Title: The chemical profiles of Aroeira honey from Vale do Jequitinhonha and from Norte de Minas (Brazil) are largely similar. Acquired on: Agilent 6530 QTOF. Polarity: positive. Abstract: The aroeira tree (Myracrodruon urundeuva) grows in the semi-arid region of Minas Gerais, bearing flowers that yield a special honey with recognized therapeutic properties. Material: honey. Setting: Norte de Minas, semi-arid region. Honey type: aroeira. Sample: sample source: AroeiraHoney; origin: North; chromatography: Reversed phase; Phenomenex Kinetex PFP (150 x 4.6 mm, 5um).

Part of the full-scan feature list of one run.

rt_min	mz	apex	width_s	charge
10.26	420.156	3.7e3	4	1
10.26	269.129	2.1e3	4	-
10.26	308.115	1.6e3	8	-
10.26	273.100	3.7e3	4	-
10.26	195.155	1.8e3	4	-
10.26	345.154	1.0e3	3	-
10.27	153.128	3.8e3	3	-
10.27	227.107	2.3e3	5	-
10.27	123.116	2.3e3	5	-
10.27	121.028	2.0e3	6	-
10.27	297.096	1.2e3	6	-
10.27	477.822	1.2e3	25	-
10.28	135.044	3.4e3	12	-
10.28	217.106	1.3e3	12	-
10.28	137.962	1.2e3	7	-
10.29	159.065	2.4e3	5	-
10.29	135.116	2.3e3	6	-
10.29	110.072	1.1e3	10	-
10.29	141.960	1.1e3	10	-
10.29	253.104	1.1e3	4	-
10.29	124.992	1.1e3	5	-
10.29	323.142	1.0e3	3	-
10.29	179.143	1.0e3	4	-
10.29	204.981	1.0e3	10	-
10.30	189.127	2.8e3	4	1
10.30	439.186	2.6e3	4	-
10.30	309.105	2.1e3	4	-
10.30	161.132	1.7e3	4	-
10.30	416.250	1.7e3	4	-
10.30	147.116	1.6e3	4	-
10.30	225.109	1.6e3	4	-
10.31	119.086	2.7e3	4	-
10.31	216.980	1.5e3	9	-
10.31	109.070	1.4e3	4	-
10.31	135.080	1.4e3	7	-
10.31	259.149	1.1e3	7	-
10.31	258.114	1.0e3	6	-
10.32	228.108	1.3e3	6	-
10.32	262.108	1.2e3	9	-
10.32	388.127	1.2e3	5	-
10.32	167.107	1.1e3	6	-
10.32	317.154	1.1e3	6	-
10.33	288.124	2.9e3	4	-
10.33	270.114	1.9e3	3	-
10.33	300.217	1.0e3	4	-
10.34	356.110	4.1e3	4	1
10.34	367.130	3.2e3	4	-
10.34	353.303	1.8e3	10	-
10.34	161.060	1.5e3	34	-
10.34	429.237	1.1e3	7	-
10.34	117.108	9.6e2	4	-
10.35	216.124	1.1e3	9	-
10.35	382.147	1.1e3	12	-
10.36	105.037	1.0e3	9	-
10.37	261.128	1.7e3	9	-
10.37	361.142	1.5e3	7	-
10.37	144.102	1.2e3	18	-
10.37	265.100	1.0e3	6	-
10.37	123.100	3.0e3	9	-
10.37	241.107	1.4e3	8	-
10.37	137.965	1.1e3	24	-
10.38	283.108	3.2e3	5	-
10.38	196.095	1.6e3	5	-
10.38	144.081	1.2e3	5	-
10.39	240.942	2.8e3	191	-
10.39	441.800	1.3e3	19	-
10.39	303.146	1.3e3	13	-
10.40	333.153	2.1e3	3	-
10.40	179.067	1.2e3	8	-
10.40	217.110	1.0e3	7	-
10.40	239.087	9.7e2	2	-
10.40	165.090	9.7e2	9	-
10.41	120.081	4.3e3	4	-
10.41	123.081	3.7e3	5	-
10.41	121.099	2.2e3	15	-
10.41	165.128	2.1e3	4	-
10.41	207.099	2.0e3	5	-
10.41	105.070	1.7e3	16	-
10.41	309.098	1.7e3	7	-
10.41	161.133	1.5e3	3	-
10.41	137.096	1.4e3	4	-
10.41	131.085	9.9e2	23	-
10.42	121.101	2.5e3	8	-
10.42	289.128	1.4e3	4	-
10.42	305.156	1.2e3	13	-
10.42	109.066	1.1e3	6	-
10.42	363.113	1.0e3	7	-
10.43	119.086	2.5e3	5	-
10.43	107.086	2.0e3	4	-
10.43	371.160	1.5e3	3	-
10.43	313.172	1.2e3	8	-
10.43	473.827	9.9e2	10	-
10.43	189.127	2.8e3	7	-
10.43	111.080	1.3e3	13	-
10.44	284.223	4.4e3	5	1
10.44	195.033	2.5e3	7	-
10.44	520.335	1.7e3	3	-
10.44	503.307	1.4e3	3	-
10.44	249.110	1.3e3	4	-
10.44	135.079	1.2e3	7	-
10.44	219.059	1.2e3	2	-
10.45	185.071	1.8e3	5	-
10.45	351.171	1.7e3	8	1
10.45	261.122	1.7e3	5	-
10.45	139.005	1.4e3	6	-
10.45	229.015	1.2e3	11	-
10.45	141.958	9.8e2	7	-
10.46	183.092	4.2e3	8	-
10.46	371.152	1.8e3	5	1
10.46	328.140	1.4e3	4	-
10.46	365.102	1.3e3	4	-
10.46	235.025	1.3e3	7	-
10.46	273.101	1.2e3	5	-
10.46	311.144	1.1e3	5	-
10.46	407.220	1.0e3	4	-
10.47	123.116	3.0e3	5	-
10.47	197.068	2.6e3	4	-
10.47	287.111	2.0e3	16	-
10.47	248.134	1.9e3	7	-
10.47	179.060	1.6e3	4	-
10.47	293.102	1.5e3	6	-
10.47	387.133	1.3e3	4	-
10.47	167.033	1.2e3	10	-
10.47	393.107	1.2e3	6	-
10.47	328.145	1.1e3	4	-
10.47	229.019	1.1e3	4	-
10.47	151.076	1.0e3	6	-
10.48	124.991	2.2e3	5	-
10.48	263.126	2.1e3	4	-
10.48	167.063	1.6e3	9	-
10.48	343.172	1.4e3	4	-
10.48	184.083	1.2e3	6	-
10.48	388.133	1.2e3	9	-
10.48	136.114	1.1e3	21	-
10.48	125.059	9.8e2	8	-
10.48	261.044	9.5e2	5	-
10.48	138.090	1.6e3	10	-
10.48	219.062	1.3e3	3	-
10.49	312.165	1.7e3	6	-
10.49	393.301	1.5e3	5	-
10.49	539.266	1.4e3	5	-
10.49	211.005	1.2e3	8	-
10.49	207.032	9.8e2	19	-
10.50	200.060	2.2e3	12	-
10.50	128.144	9.8e2	36	-
10.51	139.075	1.0e3	21	-
10.52	244.942	1.6e3	48	-
10.52	374.196	1.6e3	4	-
10.52	135.082	1.0e3	3	-
10.53	167.106	1.0e3	4	-
10.53	209.153	2.6e3	4	-
10.53	215.127	1.1e3	13	-
10.53	216.122	1.0e3	3	-
10.53	309.124	9.7e2	5	-
10.54	249.113	1.0e3	8	-
10.55	199.065	2.8e3	5	-
10.55	197.049	2.6e3	6	-
10.55	303.178	1.7e3	16	-
10.55	318.157	1.0e3	5	-
10.55	243.941	9.7e2	36	-
10.55	421.204	9.7e2	8	-
10.56	111.045	1.5e3	15	-
10.57	477.201	3.4e3	6	1
10.57	179.143	2.6e3	34	-
10.57	167.036	1.9e3	9	-
10.57	285.128	1.3e3	4	-
10.57	323.140	1.1e3	5	-
10.57	181.074	1.1e3	9	-
10.57	349.180	1.0e3	3	-
10.58	261.126	1.5e3	12	-
10.58	222.149	1.2e3	4	-
10.58	241.140	1.1e3	3	-
10.59	217.107	2.1e3	7	-
10.59	173.079	3.2e3	6	-
10.59	307.112	1.2e3	10	-
10.60	281.093	2.1e3	5	-
10.60	147.081	1.1e3	9	-
10.60	127.072	1.1e3	11	-
10.60	155.069	1.1e3	8	-
10.60	216.979	9.8e2	11	-
10.62	339.134	3.9e3	5	-
10.62	235.046	2.7e3	4	-
10.62	189.053	1.8e3	5	-
10.62	151.111	1.2e3	14	-
10.62	321.127	1.2e3	4	-
10.62	348.084	9.8e2	17	-
10.63	251.126	3.5e3	5	-
10.63	388.129	1.8e3	13	-
10.63	417.087	9.6e2	4	-
10.64	109.065	4.3e3	4	-
10.64	355.103	3.0e3	3	-
10.64	460.275	1.5e3	4	-
10.64	177.022	1.4e3	5	-
10.64	111.090	1.4e3	11	-
10.64	401.110	1.1e3	4	-
10.64	340.134	1.1e3	5	-
10.64	240.993	9.8e2	4	-
10.64	371.128	1.8e3	4	-
10.64	340.165	1.8e3	3	-
10.64	133.100	1.3e3	18	-
